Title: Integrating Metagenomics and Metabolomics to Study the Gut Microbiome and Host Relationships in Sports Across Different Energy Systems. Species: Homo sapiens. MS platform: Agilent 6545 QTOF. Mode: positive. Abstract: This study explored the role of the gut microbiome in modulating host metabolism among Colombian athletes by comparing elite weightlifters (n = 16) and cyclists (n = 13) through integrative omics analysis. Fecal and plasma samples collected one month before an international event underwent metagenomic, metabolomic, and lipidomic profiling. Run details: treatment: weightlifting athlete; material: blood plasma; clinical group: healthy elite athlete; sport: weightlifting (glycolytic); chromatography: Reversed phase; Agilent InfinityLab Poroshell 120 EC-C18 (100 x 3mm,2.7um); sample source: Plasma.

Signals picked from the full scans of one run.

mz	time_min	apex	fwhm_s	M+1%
149.059	12.54	2.2e3	14	-
225.043	12.55	9.5e3	4	-
281.052	12.55	8.9e3	5	27
371.101	12.55	7.8e3	4	26
355.070	12.55	6.9e3	4	-
297.083	12.55	4.7e3	6	-
207.032	12.55	4.6e3	4	-
411.095	12.55	4.6e3	4	-
356.071	12.55	2.8e3	7	-
417.299	12.55	1.6e3	7	-
403.794	12.55	1.4e3	8	-
324.363	12.57	4.6e3	8	29
392.314	12.57	1.3e3	4	-
118.967	12.59	1.4e3	26	-
399.179	12.60	2.8e3	8	-
259.155	12.62	9.3e3	5	-
590.383	12.62	9.0e3	4	36
121.040	12.62	8.3e3	5	-
301.142	12.62	7.8e3	5	-
93.034	12.62	6.8e3	5	-
139.003	12.62	6.2e3	5	-
68.998	12.62	2.8e3	4	-
594.376	12.62	2.2e3	7	-
599.285	12.62	1.8e3	5	-
787.721	12.62	1.8e3	5	-
598.280	12.62	1.7e3	4	-
781.622	12.62	1.4e3	15	-
770.605	12.64	9.7e3	6	49
811.669	12.64	9.7e3	4	65
772.587	12.64	8.6e3	4	49
184.073	12.64	8.0e3	6	-
508.377	12.64	7.7e3	5	42
792.591	12.64	7.4e3	5	65
729.592	12.64	6.8e3	4	46
757.622	12.64	6.8e3	4	-
191.143	12.64	5.9e3	5	-
598.388	12.64	5.8e3	4	29
705.588	12.64	5.4e3	5	41
734.568	12.64	5.1e3	4	32
790.570	12.64	4.9e3	8	55
689.560	12.64	4.7e3	4	41
809.647	12.64	4.6e3	5	-
706.540	12.64	4.6e3	5	45
772.618	12.64	4.4e3	5	38
718.578	12.64	4.4e3	8	-
746.570	12.64	4.3e3	9	36
306.092	12.64	3.9e3	5	-
731.605	12.64	3.7e3	5	-
687.545	12.64	3.6e3	4	36
719.572	12.64	3.5e3	5	-
732.606	12.64	3.3e3	5	38
799.670	12.64	3.1e3	4	-
780.588	12.64	2.9e3	13	-
161.097	12.64	2.8e3	5	-
715.576	12.64	2.7e3	5	-
769.558	12.64	2.5e3	7	-
520.340	12.64	2.4e3	5	-
701.560	12.64	2.3e3	5	-
746.526	12.64	2.3e3	5	-
522.376	12.64	2.0e3	9	-
720.590	12.64	1.9e3	6	-
820.619	12.64	1.9e3	6	40
57.070	12.64	1.9e3	7	-
730.538	12.64	1.8e3	7	-
717.591	12.64	1.7e3	7	-
854.699	12.64	1.6e3	4	-
773.653	12.64	1.6e3	7	-
725.560	12.64	1.5e3	12	-
521.343	12.64	1.5e3	7	-
819.608	12.64	1.3e3	8	-
360.363	12.65	9.5e3	6	34
787.658	12.65	7.5e3	8	-
506.362	12.65	4.8e3	6	-
165.091	12.65	2.0e3	5	-
209.154	12.65	1.7e3	10	-
123.117	12.65	1.4e3	21	-
395.277	12.67	4.0e3	6	-
355.285	12.67	3.8e3	4	-
702.500	12.67	3.3e3	4	-
460.294	12.67	2.4e3	5	-
416.366	12.67	2.3e3	13	-
119.086	12.67	2.3e3	9	-
568.388	12.67	1.9e3	7	-
301.216	12.67	1.8e3	8	-
122.054	12.67	1.7e3	30	-
391.284	12.67	1.6e3	6	-
114.091	12.67	1.3e3	21	-
228.269	12.67	1.2e3	23	-
385.294	12.69	8.3e3	5	33
487.232	12.69	7.2e3	5	25
380.338	12.69	6.2e3	5	24
465.250	12.69	6.0e3	5	29
503.205	12.69	5.5e3	6	-
149.046	12.69	4.3e3	8	-
401.267	12.69	2.9e3	5	-
479.336	12.69	1.7e3	9	-
658.474	12.70	4.0e3	5	-
546.375	12.70	2.8e3	5	55
613.454	12.70	1.7e3	4	-
112.099	12.70	1.2e3	17	-
